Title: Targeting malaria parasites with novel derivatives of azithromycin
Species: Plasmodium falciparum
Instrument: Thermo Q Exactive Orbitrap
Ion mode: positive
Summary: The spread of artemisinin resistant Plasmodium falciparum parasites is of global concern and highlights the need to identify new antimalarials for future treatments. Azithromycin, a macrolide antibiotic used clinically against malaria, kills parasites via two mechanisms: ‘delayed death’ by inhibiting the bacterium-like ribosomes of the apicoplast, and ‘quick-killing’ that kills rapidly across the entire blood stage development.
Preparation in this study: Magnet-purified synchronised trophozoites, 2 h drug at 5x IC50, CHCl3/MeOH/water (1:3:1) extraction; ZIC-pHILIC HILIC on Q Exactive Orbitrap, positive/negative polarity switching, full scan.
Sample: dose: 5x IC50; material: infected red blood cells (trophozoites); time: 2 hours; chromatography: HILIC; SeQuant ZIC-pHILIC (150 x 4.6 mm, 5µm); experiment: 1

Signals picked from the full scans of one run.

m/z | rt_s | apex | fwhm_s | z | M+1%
157.074 | 905 | 4.4e4 | 18 | - | -
88.047 | 905 | 4.2e4 | 4 | - | -
412.231 | 905 | 3.3e4 | 7 | - | -
358.029 | 906 | 7.7e4 | 10 | - | -
437.212 | 906 | 4.9e4 | 13 | - | -
310.063 | 906 | 3.5e4 | 11 | - | -
304.248 | 906 | 2.6e4 | 7 | - | -
266.148 | 907 | 5.6e4 | 18 | - | -
212.129 | 907 | 4.1e4 | 18 | - | -
354.026 | 907 | 3.8e4 | 9 | - | -
312.217 | 907 | 3.6e4 | 6 | - | -
227.212 | 907 | 2.7e4 | 9 | - | -
178.059 | 908 | 4.6e4 | 8 | - | -
344.149 | 908 | 3.9e4 | 10 | - | -
249.108 | 908 | 3.7e4 | 5 | - | -
398.324 | 908 | 3.6e4 | 9 | - | -
211.084 | 909 | 1.8e5 | 16 | - | -
87.055 | 909 | 1.3e5 | 11 | - | -
122.586 | 909 | 1.2e5 | 21 | - | -
267.095 | 909 | 8.2e4 | 15 | - | -
340.327 | 909 | 4.5e4 | 7 | - | -
204.134 | 909 | 4.4e4 | 7 | - | -
90.055 | 909 | 3.8e4 | 10 | - | -
242.090 | 910 | 5.8e4 | 12 | - | -
369.007 | 910 | 4.1e4 | 13 | - | -
738.622 | 910 | 3.5e4 | 5 | - | -
283.069 | 910 | 3.0e4 | 7 | - | -
325.043 | 911 | 1.5e5 | 13 | - | -
192.999 | 911 | 1.4e5 | 15 | - | -
287.096 | 911 | 1.1e5 | 12 | - | -
479.078 | 911 | 3.6e4 | 5 | - | -
309.078 | 911 | 3.5e4 | 12 | - | -
156.102 | 911 | 3.5e4 | 21 | - | -
245.148 | 911 | 3.1e4 | 11 | - | -
226.116 | 911 | 2.8e4 | 13 | - | -
146.081 | 911 | 2.7e4 | 22 | - | -
430.887 | 911 | 2.6e4 | 9 | - | -
173.015 | 912 | 9.7e4 | 16 | - | -
347.025 | 912 | 8.0e4 | 11 | - | -
199.007 | 912 | 6.4e4 | 12 | - | -
342.266 | 912 | 6.2e4 | 8 | - | -
282.121 | 912 | 4.1e4 | 14 | - | -
265.114 | 912 | 3.9e4 | 6 | - | -
418.204 | 913 | 9.6e4 | 16 | - | -
674.033 | 913 | 4.9e4 | 12 | - | -
331.059 | 913 | 4.5e4 | 8 | - | -
217.017 | 913 | 3.8e4 | 7 | - | -
455.253 | 914 | 5.3e4 | 17 | - | -
214.981 | 914 | 4.7e4 | 11 | - | -
288.155 | 915 | 2.1e5 | 24 | 1 | 23
630.070 | 915 | 1.6e5 | 13 | 1 | 26
625.113 | 915 | 9.0e4 | 14 | - | -
172.020 | 915 | 8.1e4 | 15 | - | -
322.066 | 915 | 7.3e4 | 13 | - | -
229.088 | 915 | 3.9e4 | 9 | - | -
246.170 | 915 | 3.4e4 | 17 | - | -
272.171 | 916 | 1.3e5 | 29 | - | -
652.052 | 916 | 1.1e5 | 13 | - | -
208.973 | 916 | 4.7e4 | 5 | - | -
340.718 | 916 | 3.6e4 | 10 | - | -
160.097 | 916 | 3.3e4 | 8 | - | -
134.058 | 916 | 2.8e4 | 10 | - | -
365.106 | 916 | 2.8e4 | 13 | - | -
646.043 | 917 | 7.4e4 | 13 | - | -
168.946 | 917 | 3.5e4 | 13 | - | -
326.280 | 917 | 3.0e4 | 25 | - | -
171.101 | 918 | 9.8e4 | 30 | - | -
668.026 | 918 | 6.5e4 | 14 | - | -
215.129 | 918 | 3.9e4 | 14 | - | -
250.892 | 918 | 3.0e4 | 19 | - | -
276.166 | 919 | 1.5e5 | 14 | - | -
219.098 | 919 | 9.4e4 | 14 | - | -
100.112 | 919 | 8.2e4 | 26 | - | -
480.261 | 919 | 6.2e4 | 14 | 2 | 52
212.128 | 919 | 5.1e4 | 10 | - | -
690.007 | 919 | 4.9e4 | 8 | - | -
296.116 | 919 | 4.1e4 | 15 | - | -
147.113 | 919 | 3.4e4 | 8 | - | -
392.287 | 919 | 3.3e4 | 6 | - | -
152.057 | 919 | 2.7e4 | 9 | - | -
653.055 | 919 | 2.7e4 | 11 | - | -
300.084 | 920 | 2.0e5 | 15 | - | -
136.590 | 920 | 4.0e4 | 12 | - | -
120.066 | 920 | 3.8e4 | 12 | - | -
190.071 | 920 | 3.3e4 | 21 | - | -
301.008 | 921 | 4.2e4 | 8 | - | -
130.967 | 921 | 3.0e4 | 6 | - | -
338.040 | 922 | 4.2e4 | 5 | - | -
448.051 | 922 | 3.9e4 | 6 | - | -
202.107 | 922 | 3.8e4 | 23 | - | -
212.068 | 922 | 3.5e4 | 10 | - | -
231.135 | 922 | 2.9e4 | 9 | - | -
241.155 | 922 | 2.5e4 | 29 | - | -
144.927 | 923 | 1.7e5 | 22 | - | -
263.052 | 923 | 1.2e5 | 11 | - | -
285.035 | 923 | 5.9e4 | 13 | - | -
340.327 | 923 | 5.5e4 | 10 | - | -
340.178 | 923 | 4.3e4 | 9 | - | -
275.062 | 923 | 4.0e4 | 4 | - | -
252.144 | 923 | 3.6e4 | 18 | - | -
435.333 | 923 | 3.3e4 | 11 | - | -
204.087 | 923 | 3.3e4 | 22 | - | -
162.076 | 923 | 3.2e4 | 6 | - | -
344.049 | 923 | 2.5e4 | 13 | - | -
158.081 | 923 | 2.5e4 | 25 | - | -
184.920 | 924 | 4.6e4 | 21 | - | -
453.293 | 924 | 4.5e4 | 27 | - | -
266.865 | 924 | 4.2e4 | 8 | - | -
151.032 | 924 | 3.0e4 | 16 | - | -
332.258 | 925 | 3.0e4 | 6 | - | -
209.069 | 926 | 7.1e4 | 29 | - | -
130.159 | 926 | 6.3e4 | 41 | - | -
314.075 | 926 | 3.3e4 | 8 | - | -
212.175 | 926 | 2.5e4 | 14 | - | -
349.054 | 927 | 1.2e5 | 14 | - | -
487.974 | 927 | 7.5e4 | 14 | - | -
472.000 | 927 | 5.7e4 | 17 | - | -
371.036 | 927 | 4.7e4 | 9 | - | -
200.894 | 927 | 4.7e4 | 16 | - | -
387.011 | 927 | 3.9e4 | 7 | - | -
277.180 | 927 | 2.5e4 | 6 | - | -
429.040 | 928 | 7.8e4 | 17 | - | -
276.119 | 928 | 6.7e4 | 19 | - | -
340.191 | 928 | 4.5e4 | 5 | - | -
231.059 | 928 | 4.4e4 | 9 | - | -
173.081 | 928 | 3.7e4 | 13 | - | -
212.062 | 928 | 3.6e4 | 5 | - | -
175.119 | 928 | 3.0e4 | 16 | - | -
231.122 | 929 | 9.3e4 | 18 | - | -
253.079 | 929 | 7.3e4 | 14 | - | -
701.493 | 929 | 3.4e4 | 9 | - | -
249.164 | 929 | 3.2e4 | 7 | - | -
302.899 | 929 | 2.9e4 | 8 | - | -
450.018 | 930 | 1.3e5 | 14 | - | -
291.035 | 930 | 4.7e4 | 14 | - | -
509.957 | 930 | 3.5e4 | 9 | - | -
309.129 | 930 | 3.0e4 | 10 | - | -
231.009 | 930 | 2.8e4 | 10 | - | -
313.017 | 930 | 2.7e4 | 9 | - | -
465.992 | 931 | 1.2e5 | 15 | - | -
390.198 | 931 | 6.8e4 | 13 | - | -
138.920 | 931 | 4.3e4 | 5 | - | -
442.185 | 932 | 1.9e5 | 14 | 1 | 26
288.119 | 932 | 4.4e4 | 18 | - | -
212.128 | 932 | 4.1e4 | 5 | - | -
286.116 | 932 | 4.1e4 | 7 | - | -
251.004 | 932 | 3.8e4 | 12 | - | -
233.042 | 932 | 3.5e4 | 22 | - | -
219.027 | 932 | 3.2e4 | 16 | - | -
399.216 | 932 | 2.7e4 | 10 | - | -
213.048 | 933 | 1.3e5 | 10 | - | -
269.053 | 933 | 1.1e5 | 15 | - | -
173.056 | 934 | 4.2e4 | 11 | - | -
398.215 | 935 | 1.1e5 | 15 | - | -
223.946 | 935 | 8.2e4 | 15 | - | -
292.114 | 935 | 5.8e4 | 12 | - | -
436.171 | 935 | 5.5e4 | 9 | - | -
347.085 | 935 | 5.4e4 | 12 | - | -
207.972 | 935 | 3.2e4 | 14 | - | -
591.038 | 935 | 2.7e4 | 15 | - | -
342.196 | 936 | 5.1e4 | 28 | - | -
277.730 | 936 | 3.5e4 | 10 | - | -
379.148 | 936 | 3.4e4 | 11 | - | -
199.611 | 936 | 3.0e4 | 15 | - | -
305.027 | 937 | 7.3e4 | 11 | - | -
569.055 | 937 | 5.1e4 | 11 | - | -
266.978 | 937 | 2.6e4 | 6 | - | -
201.964 | 938 | 1.8e5 | 16 | - | -
164.008 | 938 | 1.7e5 | 15 | - | -
283.045 | 938 | 1.2e5 | 10 | - | -
321.001 | 938 | 7.0e4 | 10 | - | -
364.965 | 938 | 6.7e4 | 13 | - | -
346.047 | 938 | 6.5e4 | 33 | - | -
327.009 | 938 | 5.3e4 | 14 | - | -
231.143 | 938 | 5.3e4 | 5 | - | -
212.135 | 938 | 4.9e4 | 3 | - | -
177.091 | 938 | 3.0e4 | 3 | - | -
185.990 | 939 | 6.7e4 | 14 | - | -
205.082 | 939 | 5.6e4 | 12 | - | -
340.294 | 939 | 4.7e4 | 15 | - | -
340.190 | 939 | 4.3e4 | 4 | - | -
374.096 | 939 | 4.3e4 | 9 | - | -
178.123 | 939 | 3.9e4 | 5 | - | -
461.198 | 939 | 3.1e4 | 9 | - | -
219.936 | 939 | 2.6e4 | 15 | - | -
342.983 | 940 | 7.8e4 | 12 | - | -
146.980 | 940 | 5.9e4 | 37 | - | -
358.957 | 940 | 4.8e4 | 10 | - | -
176.103 | 940 | 4.3e4 | 8 | - | -
424.064 | 940 | 3.3e4 | 7 | - | -
402.920 | 940 | 2.8e4 | 11 | - | -
380.938 | 941 | 8.0e4 | 12 | - | -
100.112 | 941 | 7.7e4 | 11 | - | -
396.912 | 941 | 4.1e4 | 7 | - | -
340.096 | 941 | 2.6e4 | 6 | - | -
217.938 | 942 | 1.9e5 | 16 | - | -
144.006 | 942 | 1.4e5 | 14 | - | -
128.032 | 942 | 3.4e4 | 5 | - | -
231.135 | 942 | 2.5e4 | 5 | - | -
181.961 | 943 | 1.3e5 | 8 | - | -
239.920 | 943 | 1.1e5 | 16 | - | -
194.033 | 943 | 8.7e4 | 38 | - | -
227.213 | 943 | 3.8e4 | 10 | - | -
186.124 | 943 | 3.8e4 | 12 | - | -
381.079 | 944 | 6.0e4 | 26 | - | -
266.161 | 944 | 4.1e4 | 8 | - | -
203.944 | 944 | 3.1e4 | 5 | - | -
176.875 | 945 | 1.5e5 | 10 | - | -
255.894 | 945 | 7.6e4 | 13 | - | -
340.328 | 945 | 5.8e4 | 14 | - | -
302.565 | 945 | 4.9e4 | 6 | - | -
221.042 | 945 | 4.2e4 | 12 | - | -
165.988 | 945 | 3.8e4 | 7 | - | -
162.899 | 945 | 3.4e4 | 6 | - | -
178.874 | 945 | 3.2e4 | 10 | - | -
160.901 | 946 | 1.5e5 | 30 | - | -
94.930 | 946 | 1.1e5 | 13 | - | -
322.128 | 946 | 3.8e4 | 12 | - | -
282.839 | 946 | 3.2e4 | 11 | - | -
453.258 | 946 | 3.1e4 | 9 | - | -
300.059 | 946 | 2.5e4 | 9 | - | -
303.177 | 947 | 6.3e4 | 12 | - | -
138.920 | 947 | 4.8e4 | 9 | - | -
216.868 | 947 | 4.2e4 | 9 | - | -
329.193 | 947 | 4.0e4 | 7 | - | -
523.155 | 948 | 1.0e5 | 12 | - | -
196.878 | 948 | 9.2e4 | 6 | - | -
309.058 | 948 | 7.2e4 | 15 | - | -
226.180 | 948 | 5.6e4 | 15 | - | -
507.180 | 948 | 4.3e4 | 12 | - | -
353.871 | 948 | 3.1e4 | 4 | - | -
340.830 | 948 | 2.6e4 | 21 | - | -
212.852 | 949 | 8.6e4 | 6 | - | -
400.147 | 949 | 5.1e4 | 5 | - | -
273.048 | 949 | 4.7e4 | 6 | - | -
299.941 | 949 | 3.2e4 | 5 | - | -
473.830 | 949 | 3.0e4 | 4 | - | -
337.897 | 949 | 2.9e4 | 6 | - | -
180.904 | 949 | 2.8e4 | 6 | - | -
158.922 | 950 | 1.1e5 | 11 | - | -
310.829 | 950 | 9.9e4 | 6 | - | -
278.881 | 950 | 4.2e4 | 5 | - | -
464.516 | 950 | 3.7e4 | 22 | - | -
315.915 | 950 | 3.3e4 | 8 | - | -
142.948 | 950 | 2.9e4 | 6 | - | -
294.854 | 951 | 1.2e5 | 6 | - | -
430.787 | 951 | 6.0e4 | 5 | - | -
333.146 | 951 | 5.7e4 | 9 | - | -
528.765 | 951 | 5.3e4 | 7 | - | -
544.739 | 951 | 4.8e4 | 4 | - | -
392.830 | 951 | 4.8e4 | 4 | - | -
275.171 | 951 | 4.7e4 | 11 | - | -
446.761 | 951 | 3.6e4 | 4 | - | -
414.814 | 951 | 3.2e4 | 5 | - | -
278.098 | 951 | 3.0e4 | 11 | - | -
506.782 | 952 | 6.7e4 | 9 | - | -
212.078 | 952 | 6.1e4 | 14 | - | -
412.802 | 952 | 3.7e4 | 6 | - | -
204.006 | 952 | 3.7e4 | 4 | - | -
286.043 | 952 | 3.6e4 | 7 | - | -
588.784 | 952 | 3.5e4 | 5 | - | -
724.716 | 952 | 3.5e4 | 4 | - | -
626.739 | 952 | 3.1e4 | 6 | - | -
214.917 | 952 | 2.9e4 | 4 | - | -
104.107 | 952 | 2.7e4 | 19 | - | -
235.092 | 953 | 1.9e5 | 9 | - | -
490.808 | 953 | 6.9e4 | 7 | - | -
340.191 | 953 | 6.8e4 | 9 | - | -
171.149 | 953 | 5.9e4 | 32 | - | -
212.061 | 953 | 5.7e4 | 5 | - | -
133.061 | 953 | 5.5e4 | 10 | - | -
686.758 | 953 | 5.2e4 | 6 | - | -
251.164 | 953 | 4.8e4 | 46 | - | -
227.138 | 953 | 4.3e4 | 9 | - | -
134.117 | 953 | 3.8e4 | 8 | - | -
221.117 | 953 | 3.2e4 | 9 | - | -
417.137 | 953 | 3.1e4 | 7 | - | -
146.081 | 953 | 3.1e4 | 12 | - | -
262.103 | 954 | 1.4e5 | 7 | - | -
256.899 | 954 | 1.0e5 | 8 | - | -
176.961 | 954 | 7.8e4 | 12 | - | -
413.790 | 954 | 6.4e4 | 13 | - | -
599.401 | 954 | 5.0e4 | 5 | - | -
566.803 | 954 | 5.0e4 | 7 | - | -
354.875 | 954 | 4.8e4 | 10 | - | -
288.129 | 954 | 4.2e4 | 5 | - | -
664.778 | 954 | 4.1e4 | 8 | - | -
408.806 | 954 | 4.0e4 | 7 | - | -
312.217 | 954 | 3.9e4 | 10 | - | -
90.055 | 954 | 3.8e4 | 5 | - | -
152.056 | 954 | 3.4e4 | 12 | - | -
276.196 | 955 | 8.3e4 | 287 | - | -
199.169 | 955 | 4.7e4 | 10 | - | -
294.206 | 955 | 4.3e4 | 29 | - | -
648.805 | 955 | 4.1e4 | 6 | - | -
190.107 | 955 | 3.5e4 | 8 | - | -
302.899 | 955 | 3.2e4 | 7 | - | -
243.206 | 955 | 2.9e4 | 6 | - | -
326.280 | 955 | 2.9e4 | 6 | - | -
374.849 | 955 | 2.9e4 | 5 | - | -
453.277 | 956 | 7.0e4 | 368 | - | -
452.852 | 956 | 5.8e4 | 8 | - | -
340.315 | 956 | 5.2e4 | 29 | - | -
550.828 | 956 | 4.7e4 | 7 | - | -
476.798 | 956 | 3.9e4 | 5 | - | -
392.287 | 956 | 3.8e4 | 21 | - | -
151.096 | 956 | 3.5e4 | 4 | - | -
212.122 | 956 | 3.2e4 | 9 | - | -
120.065 | 956 | 2.6e4 | 7 | - | -
100.112 | 957 | 9.0e4 | 322 | - | -
114.091 | 957 | 4.2e4 | 34 | - | -
265.886 | 957 | 3.5e4 | 6 | - | -
187.144 | 957 | 2.7e4 | 55 | - | -
183.101 | 957 | 2.7e4 | 5 | - | -
293.098 | 958 | 8.3e4 | 26 | - | -
492.772 | 958 | 7.7e4 | 23 | - | -
393.311 | 958 | 3.7e4 | 16 | - | -
280.162 | 958 | 3.5e4 | 10 | - | -
113.335 | 958 | 3.4e4 | 74 | - | -
345.140 | 958 | 3.1e4 | 13 | - | -
300.706 | 958 | 3.0e4 | 6 | - | -
114.055 | 958 | 2.9e4 | 18 | - | -
453.447 | 958 | 2.9e4 | 9 | - | -
453.292 | 958 | 5.8e4 | 50 | - | -
329.005 | 958 | 4.2e4 | 20 | - | -
128.071 | 958 | 3.3e4 | 14 | - | -
250.188 | 958 | 3.2e4 | 8 | - | -
259.619 | 958 | 3.1e4 | 10 | - | -
340.095 | 958 | 3.0e4 | 13 | - | -
169.086 | 958 | 2.5e4 | 6 | - | -
336.099 | 959 | 4.0e4 | 14 | - | -
1193.757 | 959 | 3.6e4 | 9 | - | -
686.844 | 959 | 2.9e4 | 9 | - | -
142.590 | 960 | 1.8e5 | 40 | - | -
392.915 | 960 | 1.4e5 | 13 | - | -
454.816 | 960 | 1.4e5 | 17 | - | -
416.860 | 960 | 1.1e5 | 13 | - | -
148.039 | 960 | 6.2e4 | 79 | - | -
140.011 | 960 | 5.2e4 | 8 | - | -
256.927 | 960 | 4.2e4 | 13 | - | -
177.055 | 960 | 4.1e4 | 16 | - | -
1018.728 | 960 | 3.4e4 | 13 | - | -
336.048 | 960 | 3.1e4 | 8 | - | -
433.887 | 960 | 3.0e4 | 7 | - | -
203.107 | 960 | 2.7e4 | 13 | - | -
248.088 | 961 | 2.0e5 | 19 | 1 | 13
414.897 | 961 | 6.9e4 | 20 | - | -
212.116 | 961 | 5.2e4 | 7 | - | -
320.075 | 961 | 4.4e4 | 10 | - | -
703.870 | 961 | 3.9e4 | 8 | - | -
453.258 | 961 | 3.0e4 | 6 | - | -
321.068 | 961 | 2.7e4 | 8 | - | -
376.979 | 961 | 2.7e4 | 10 | - | -
227.129 | 961 | 2.7e4 | 6 | - | -
294.937 | 962 | 1.8e5 | 12 | - | -
507.917 | 962 | 1.1e5 | 11 | - | -
343.306 | 962 | 9.3e4 | 50 | - | -
218.943 | 962 | 7.2e4 | 24 | - | -
490.891 | 962 | 7.1e4 | 12 | - | -
605.895 | 962 | 6.6e4 | 9 | - | -
588.868 | 962 | 6.5e4 | 11 | - | -
198.965 | 962 | 4.4e4 | 8 | - | -
357.282 | 962 | 4.0e4 | 15 | - | -
336.893 | 962 | 3.9e4 | 10 | - | -
801.847 | 962 | 3.9e4 | 10 | - | -
1095.776 | 962 | 3.1e4 | 10 | - | -
311.964 | 963 | 9.2e4 | 10 | - | -
213.987 | 963 | 5.8e4 | 11 | - | -
724.800 | 963 | 5.5e4 | 14 | - | -
626.823 | 963 | 5.3e4 | 19 | - | -
822.776 | 963 | 4.9e4 | 20 | - | -
462.349 | 963 | 4.5e4 | 16 | - | -
997.801 | 963 | 4.4e4 | 7 | - | -
899.824 | 963 | 3.8e4 | 12 | - | -
920.753 | 963 | 3.1e4 | 13 | - | -
514.838 | 963 | 2.9e4 | 13 | - | -
348.070 | 963 | 2.8e4 | 8 | - | -
278.063 | 963 | 2.5e4 | 19 | - | -
389.132 | 964 | 1.6e5 | 16 | - | -
296.029 | 964 | 1.2e5 | 14 | - | -
409.941 | 964 | 9.0e4 | 10 | - | -
357.027 | 964 | 5.6e4 | 12 | - | -
190.086 | 964 | 2.7e4 | 13 | - | -
430.868 | 965 | 8.5e4 | 21 | - | -
120.966 | 965 | 7.1e4 | 24 | - | -
252.144 | 965 | 3.1e4 | 11 | - | -
494.771 | 965 | 2.6e4 | 14 | - | -
144.982 | 966 | 1.2e5 | 110 | - | -
326.280 | 966 | 3.5e4 | 11 | - | -
130.123 | 966 | 2.7e4 | 7 | - | -
342.265 | 967 | 4.0e4 | 8 | - | -
443.135 | 967 | 2.9e4 | 10 | - | -
528.846 | 968 | 7.5e4 | 22 | - | -
234.917 | 968 | 4.9e4 | 26 | - | -
136.062 | 968 | 2.7e4 | 26 | - | -
390.136 | 968 | 2.7e4 | 14 | - | -
332.893 | 969 | 7.4e4 | 21 | - | -
289.162 | 969 | 5.0e4 | 10 | - | -
958.708 | 969 | 3.2e4 | 14 | - | -
332.257 | 969 | 2.9e4 | 8 | - | -
